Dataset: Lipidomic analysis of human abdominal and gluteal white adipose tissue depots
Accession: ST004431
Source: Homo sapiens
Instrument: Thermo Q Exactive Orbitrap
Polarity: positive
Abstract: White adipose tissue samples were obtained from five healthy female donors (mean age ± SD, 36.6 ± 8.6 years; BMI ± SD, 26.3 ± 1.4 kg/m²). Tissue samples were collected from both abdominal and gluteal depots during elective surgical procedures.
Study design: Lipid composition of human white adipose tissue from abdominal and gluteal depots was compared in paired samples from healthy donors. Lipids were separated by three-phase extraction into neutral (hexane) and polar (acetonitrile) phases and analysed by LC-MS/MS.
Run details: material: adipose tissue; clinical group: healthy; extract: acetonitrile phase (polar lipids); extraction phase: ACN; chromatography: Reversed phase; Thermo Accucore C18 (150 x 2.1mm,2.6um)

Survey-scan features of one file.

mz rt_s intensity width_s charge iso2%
294.241 1956 1.5e5 88 - -
898.796 1956 1.3e5 101 - -
1034.771 1956 1.3e5 16 - -
317.116 1956 1.3e5 165 - -
882.866 1956 1.1e5 11 - -
623.305 1956 1.0e5 138 - -
692.918 1956 9.3e4 120 - -
427.246 1956 8.4e4 268 - -
626.537 1956 6.8e4 16 - -
257.173 1956 6.3e4 19 - -
528.913 1959 4.8e5 13 - -
1076.796 1959 4.8e5 11 - -
718.839 1959 4.7e5 14 - -
596.900 1959 4.5e5 13 - -
839.341 1959 4.2e5 11 - -
786.827 1959 3.9e5 11 - -
351.100 1959 3.9e5 59 1 -
854.814 1959 3.6e5 14 - -
664.887 1959 3.4e5 11 - -
737.360 1959 3.4e5 11 - -
812.833 1959 3.1e5 8 - -
732.875 1959 3.0e5 11 - -
744.846 1959 2.9e5 8 2 -
392.937 1959 2.8e5 13 - -
800.863 1959 2.8e5 11 - -
778.839 1959 2.8e5 8 2 -
922.800 1959 2.7e5 11 - -
259.152 1959 2.6e5 30 - -
914.814 1959 2.5e5 8 2 -
310.913 1959 2.4e5 11 - -
678.903 1959 2.3e5 13 - -
847.332 1959 2.3e5 11 - -
880.821 1959 2.2e5 8 - -
304.155 1959 2.2e5 48 - -
255.978 1959 2.1e5 11 - -
284.332 1959 2.0e5 19 - -
948.810 1959 1.9e5 11 - -
868.854 1959 1.8e5 11 - -
819.852 1959 1.7e5 8 - -
261.111 1959 1.7e5 19 - -
257.137 1959 1.5e5 35 - -
936.841 1959 1.4e5 8 - -
1016.796 1959 1.3e5 11 - -
459.941 1959 1.3e5 11 - -
457.277 1959 1.1e5 56 - -
271.189 1959 1.1e5 91 - -
540.891 1959 1.1e5 16 - -
315.178 1959 1.1e5 27 - -
331.210 1959 1.0e5 21 - -
608.878 1959 9.8e4 11 - -
362.226 1959 9.0e4 43 - -
272.945 1962 4.8e5 27 1 -
776.809 1962 4.5e5 13 - -
844.796 1962 3.5e5 13 - -
912.784 1962 3.3e5 11 - -
408.920 1962 3.3e5 24 - -
476.908 1962 2.7e5 22 - -
980.771 1962 2.3e5 11 - -
399.179 1962 2.2e5 19 - -
875.811 1962 2.0e5 8 - -
257.148 1962 1.8e5 11 - -
807.824 1962 1.7e5 8 - -
990.787 1962 1.7e5 11 - -
841.817 1962 1.5e5 11 - -
909.802 1962 1.4e5 11 - -
773.830 1962 1.3e5 13 - -
1126.763 1962 1.1e5 11 1 -
261.131 1962 1.0e5 19 - -
1184.734 1962 8.8e4 11 - -
305.158 1962 8.2e4 11 - -
257.163 1962 7.4e4 22 - -
544.895 1964 2.1e5 24 - -
340.933 1964 2.1e5 27 3 -
1048.759 1964 1.5e5 11 - -
680.870 1964 1.4e5 19 - -
467.206 1964 6.3e4 14 - -
724.795 1964 5.7e4 14 - -
439.174 1964 5.5e4 16 - -
612.883 1967 1.7e5 19 - -
748.857 1967 1.2e5 19 - -
816.846 1967 1.1e5 14 - -
292.172 1967 1.1e5 16 - -
884.833 1967 8.1e4 13 - -
314.098 1967 7.6e4 11 - -
952.821 1967 6.6e4 13 - -
656.808 1967 6.1e4 11 - -
310.183 1967 5.0e4 14 - -
315.085 1967 3.5e4 16 - -
714.779 1970 8.6e4 14 - -
252.160 1970 8.2e4 35 - -
782.768 1970 7.8e4 14 - -
758.572 1970 6.7e4 14 - -
850.753 1970 5.7e4 11 - -
409.922 1970 5.7e4 14 - -
252.124 1970 5.1e4 33 - -
890.786 1970 5.0e4 11 - -
786.603 1970 4.7e4 16 - -
918.741 1970 4.7e4 11 - -
832.822 1970 4.1e4 11 - -
255.064 1970 3.8e4 27 - -
477.910 1970 3.7e4 11 - -
620.394 1970 2.9e4 22 - -
620.595 1970 2.5e4 22 - -
374.840 1972 2.3e5 22 - -
442.828 1972 2.3e5 19 - -
510.816 1972 1.8e5 16 - -
578.804 1972 1.5e5 19 - -
550.853 1972 1.2e5 19 - -
254.140 1972 1.2e5 41 - -
646.790 1972 1.1e5 16 - -
618.840 1972 1.1e5 16 - -
608.388 1972 1.0e5 71 - -
686.827 1972 8.6e4 16 - -
754.814 1972 8.2e4 16 - -
822.802 1972 6.6e4 11 - -
696.848 1972 6.1e4 16 - -
682.232 1972 4.5e4 33 - -
691.037 1972 4.5e4 25 - -
764.835 1972 4.3e4 11 - -
838.782 1972 4.2e4 11 - -
664.621 1972 4.0e4 27 - -
458.802 1972 3.7e4 11 - -
630.234 1972 3.6e4 109 3 -
647.212 1972 3.5e4 27 - -
358.855 1972 3.4e4 14 - -
726.862 1972 2.9e4 11 - -
673.628 1972 2.9e4 30 - -
629.199 1972 2.8e4 14 - -
398.894 1972 2.7e4 11 - -
664.421 1972 2.6e4 16 - -
306.853 1975 3.3e5 22 - -
346.889 1975 1.6e5 25 1 17
414.878 1975 1.5e5 19 - -
492.886 1975 1.3e5 25 - -
482.865 1975 1.3e5 22 - -
560.873 1975 1.1e5 22 - -
634.818 1975 8.6e4 16 - -
628.860 1975 8.2e4 24 - -
448.785 1975 7.3e4 16 - -
488.822 1975 6.7e4 16 - -
702.805 1975 6.6e4 14 - -
516.773 1975 5.9e4 14 - -
770.792 1975 5.8e4 11 - -
652.748 1975 5.2e4 14 - -
624.797 1975 5.2e4 14 - -
692.784 1975 5.0e4 14 - -
556.810 1975 4.9e4 19 - -
593.379 1975 4.9e4 47 2 -
584.761 1975 4.6e4 11 - -
664.823 1975 4.6e4 33 - -
708.762 1975 4.2e4 16 - -
647.011 1975 3.9e4 22 - -
744.070 1975 3.6e4 60 - -
674.855 1975 3.5e4 16 - -
656.017 1975 3.4e4 22 - -
726.459 1975 3.3e4 14 - -
638.407 1975 3.3e4 16 - -
308.848 1975 3.3e4 19 - -
385.874 1975 3.3e4 16 - -
673.428 1975 3.2e4 38 - -
699.842 1975 3.2e4 44 - -
804.254 1975 3.1e4 14 - -
317.887 1975 2.8e4 19 - -
416.875 1975 2.6e4 14 - -
284.871 1978 2.5e5 30 - -
278.902 1978 1.6e5 33 - -
498.843 1978 1.3e5 25 - -
566.830 1978 1.1e5 19 - -
404.821 1978 1.1e5 25 - -
426.803 1978 9.0e4 19 - -
420.834 1978 8.4e4 19 - -
572.787 1978 6.4e4 19 - -
640.774 1978 5.0e4 16 - -
322.827 1978 5.0e4 22 - -
637.739 1978 4.7e4 66 - -
586.376 1978 4.0e4 49 - -
615.559 1978 3.7e4 30 3 -
655.817 1978 3.7e4 33 - -
586.208 1978 3.5e4 35 - -
644.910 1978 3.4e4 57 - -
629.401 1978 3.4e4 38 - -
615.392 1978 3.3e4 41 3 -
528.858 1978 3.3e4 16 - -
280.899 1978 3.1e4 22 - -
667.090 1978 3.1e4 38 - -
748.798 1978 3.1e4 14 - -
460.870 1978 2.9e4 16 - -
390.814 1978 2.9e4 14 - -
494.778 1978 2.8e4 11 - -
708.849 1978 2.8e4 41 - -
752.875 1978 2.7e4 33 - -
596.844 1978 2.7e4 11 - -
352.846 1981 1.1e5 25 - -
382.838 1981 9.8e4 27 - -
504.799 1981 8.5e4 22 - -
538.879 1981 6.0e4 25 - -
623.064 1981 5.5e4 25 - -
612.823 1981 4.9e4 25 - -
690.835 1981 4.2e4 60 - -
752.674 1981 3.9e4 52 - -
606.867 1981 3.8e4 22 - -
578.744 1981 3.6e4 16 - -
578.871 1981 3.4e4 41 - -
638.206 1981 3.4e4 33 - -
593.546 1981 3.4e4 63 3 -
652.582 1981 2.9e4 25 - -
524.773 1981 2.9e4 11 - -
659.753 1981 2.8e4 55 - -
318.939 1981 2.6e4 25 - -
514.817 1981 2.5e4 19 - -
571.532 1981 2.5e4 14 - -
391.831 1981 2.3e4 11 - -
436.811 1983 1.3e5 27 - -
470.892 1983 7.4e4 44 - -
544.836 1983 6.6e4 30 - -
330.864 1983 5.8e4 30 - -
270.972 1983 4.9e4 41 - -
700.043 1983 4.2e4 41 - -
510.756 1983 4.1e4 22 - -
630.402 1983 4.0e4 52 - -
618.780 1983 3.2e4 19 - -
386.926 1983 3.0e4 19 - -
446.829 1983 3.0e4 49 - -
404.808 1983 2.9e4 22 - -
440.873 1983 2.9e4 41 - -
735.265 1983 2.9e4 33 - -
502.790 1983 2.9e4 14 - -
761.680 1983 2.7e4 52 - -
562.717 1983 2.6e4 27 - -
300.845 1983 2.5e4 22 - -
600.716 1983 2.4e4 22 3 -
488.774 1983 2.4e4 19 - -
764.775 1983 2.4e4 11 - -
624.736 1983 1.9e4 14 - -
402.904 1986 1.1e5 66 - -
476.849 1986 8.6e4 36 - -
482.805 1986 5.3e4 30 - -
600.884 1986 4.5e4 49 3 -
708.647 1986 3.7e4 47 - -
622.897 1986 3.6e4 87 3 -
645.077 1986 3.5e4 36 - -
696.789 1986 3.0e4 19 - -
702.745 1986 2.5e4 11 - -
322.934 1986 2.4e4 19 - -
584.699 1986 2.3e4 14 - -
274.202 1986 2.2e4 79 - -
496.772 1986 2.0e4 25 - -
344.281 1986 1.8e4 47 - -
408.861 1989 8.1e4 36 - -
420.785 1989 6.4e4 57 - -
566.770 1989 5.1e4 60 - -
414.818 1989 4.4e4 33 - -
717.654 1989 3.7e4 33 - -
674.430 1989 3.3e4 25 - -
384.797 1989 3.1e4 38 - -
612.760 1989 3.1e4 82 - -
420.902 1989 3.0e4 41 - -
540.735 1989 2.9e4 27 - -
590.829 1989 2.5e4 22 - -
303.903 1989 2.0e4 16 - -
398.803 1991 5.6e4 49 - -
381.899 1991 4.8e4 38 - -
593.713 1991 4.4e4 46 - -
637.572 1991 4.1e4 82 - -
634.758 1991 3.1e4 44 - -
600.851 1991 3.0e4 68 - -
674.792 1991 2.8e4 76 - -
680.748 1991 2.7e4 60 - -
522.840 1991 2.6e4 38 - -
518.752 1991 2.4e4 25 - -
717.855 1991 1.8e4 19 - -
334.916 1994 1.2e5 84 - -
326.986 1994 5.9e4 66 - -
300.025 1994 4.9e4 60 - -
400.930 1994 4.0e4 38 - -
360.894 1994 2.5e4 33 - -
484.896 1994 2.3e4 49 - -
354.938 1994 2.2e4 52 - -
336.913 1994 2.1e4 25 - -
508.799 1994 2.1e4 52 - -
340.874 1994 2.0e4 30 - -
368.265 1994 1.8e4 22 - -
498.782 1997 5.7e4 60 - -
307.955 1997 5.2e4 71 - -
313.911 1997 4.4e4 49 - -
357.956 1997 3.3e4 71 - -
280.994 1997 3.0e4 49 - -
373.969 1997 2.3e4 38 - -
458.861 1997 2.1e4 33 - -
332.942 1997 2.1e4 25 - -
288.182 1997 1.9e4 25 - -
464.875 2000 7.8e4 60 - -
628.741 2000 2.5e4 71 - -
530.889 2000 2.3e4 36 - -
358.260 2000 2.1e4 35 - -
463.891 2000 1.9e4 41 - -
261.222 2000 1.7e4 16 - -
743.870 2002 3.1e4 27 - -
376.821 2002 2.9e4 60 - -
546.866 2002 2.7e4 79 - -
394.974 2002 2.6e4 47 - -
594.833 2002 2.6e4 38 - -
436.880 2002 2.5e4 44 - -
726.459 2002 2.5e4 55 - -
696.727 2002 2.5e4 41 - -
351.987 2002 2.2e4 27 - -
443.872 2002 2.1e4 22 - -
454.293 2002 2.1e4 98 - -
335.917 2002 2.0e4 35 - -
474.344 2002 1.6e4 19 - -
532.863 2005 5.1e4 60 - -
456.945 2005 3.8e4 57 - -
417.848 2005 2.7e4 49 - -
316.929 2005 2.6e4 60 - -
668.775 2005 2.5e4 57 - -
279.033 2005 2.5e4 74 - -
379.938 2005 2.3e4 38 - -
371.866 2005 2.1e4 33 - -
340.286 2005 1.6e4 22 - -
284.939 2008 3.7e4 68 - -
348.933 2008 3.4e4 90 - -
637.907 2008 3.0e4 60 - -
315.909 2008 2.7e4 66 - -
370.916 2008 2.5e4 79 - -
437.914 2008 2.4e4 44 - -
325.918 2008 2.2e4 41 - -
436.930 2008 2.1e4 27 - -
340.261 2008 1.8e4 25 - -
358.883 2011 3.0e4 63 - -
600.789 2011 2.1e4 33 - -
761.480 2011 2.0e4 41 - -
519.905 2011 2.0e4 38 - -
257.978 2011 1.9e4 27 - -
488.841 2011 1.7e4 27 - -
266.928 2013 3.5e4 68 - -
486.809 2013 3.5e4 84 - -
376.872 2013 2.7e4 68 - -
264.967 2013 2.3e4 71 - -
459.848 2016 2.4e4 60 - -
616.767 2016 2.2e4 38 - -
736.764 2016 1.9e4 27 - -
335.034 2016 1.9e4 47 - -
292.987 2019 2.1e4 76 - -
385.904 2021 3.8e4 82 - -
527.835 2021 2.9e4 65 - -
527.870 2021 2.1e4 25 - -
540.910 2021 2.0e4 46 - -
296.875 2021 1.9e4 60 - -
414.897 2024 2.2e4 33 - -
645.244 2027 2.4e4 38 - -
290.270 2027 1.8e4 41 - -
542.824 2030 2.5e4 57 - -
445.961 2030 2.1e4 55 - -
275.278 2030 2.1e4 33 - -
474.344 2030 1.9e4 14 - -
666.923 2030 1.6e4 19 - -
571.787 2033 2.1e4 63 - -
462.331 2033 2.1e4 22 - -
329.281 2033 1.9e4 68 - -
288.862 2033 1.7e4 19 - -
544.425 2033 1.7e4 25 - -
684.755 2035 2.9e4 52 - -
496.824 2035 2.4e4 82 - -
337.236 2035 2.0e4 38 - -
314.233 2035 1.8e4 41 - -
314.182 2035 1.6e4 25 - -
667.090 2038 2.7e4 27 - -
531.410 2038 1.9e4 63 - -
746.785 2041 2.1e4 54 - -
270.244 2041 2.0e4 52 - -
261.132 2041 1.7e4 19 - -
283.155 2041 1.6e4 22 - -
440.811 2043 2.6e4 60 - -
359.953 2043 2.2e4 68 - -
360.239 2043 1.9e4 22 - -
538.880 2043 1.8e4 19 - -
318.192 2043 1.8e4 25 - -
313.164 2043 1.8e4 33 - -
593.713 2046 1.9e4 33 - -
384.797 2046 1.7e4 51 - -
297.170 2049 2.4e4 112 - -
549.381 2049 2.3e4 65 - -
384.297 2049 2.0e4 60 - -
342.861 2049 1.9e4 30 - -
340.285 2049 1.8e4 43 - -
368.265 2049 1.8e4 41 - -
306.873 2049 1.7e4 44 - -
440.319 2051 2.2e4 76 - -
314.197 2051 1.8e4 32 - -
593.378 2054 3.2e4 27 - -
752.802 2054 1.9e4 24 - -
300.182 2054 1.8e4 41 - -
343.249 2057 2.6e4 104 - -
674.411 2057 1.8e4 27 - -
317.906 2057 1.7e4 13 - -
618.772 2060 2.1e4 43 - -
286.202 2060 1.7e4 57 - -
346.010 2060 1.5e4 24 - -
284.170 2062 2.6e4 65 - -
645.790 2062 2.0e4 38 - -
374.841 2062 1.8e4 27 - -
639.774 2062 1.7e4 14 - -
527.870 2065 2.3e4 35 - -
252.205 2065 1.6e4 25 - -
387.847 2068 2.0e4 22 - -
432.239 2068 1.8e4 35 - -
391.920 2070 2.0e4 68 - -
448.365 2073 2.1e4 32 - -
301.165 2076 1.9e4 71 - -
357.855 2076 1.7e4 38 - -
419.883 2079 1.6e4 27 - -
469.394 2081 1.8e4 19 - -
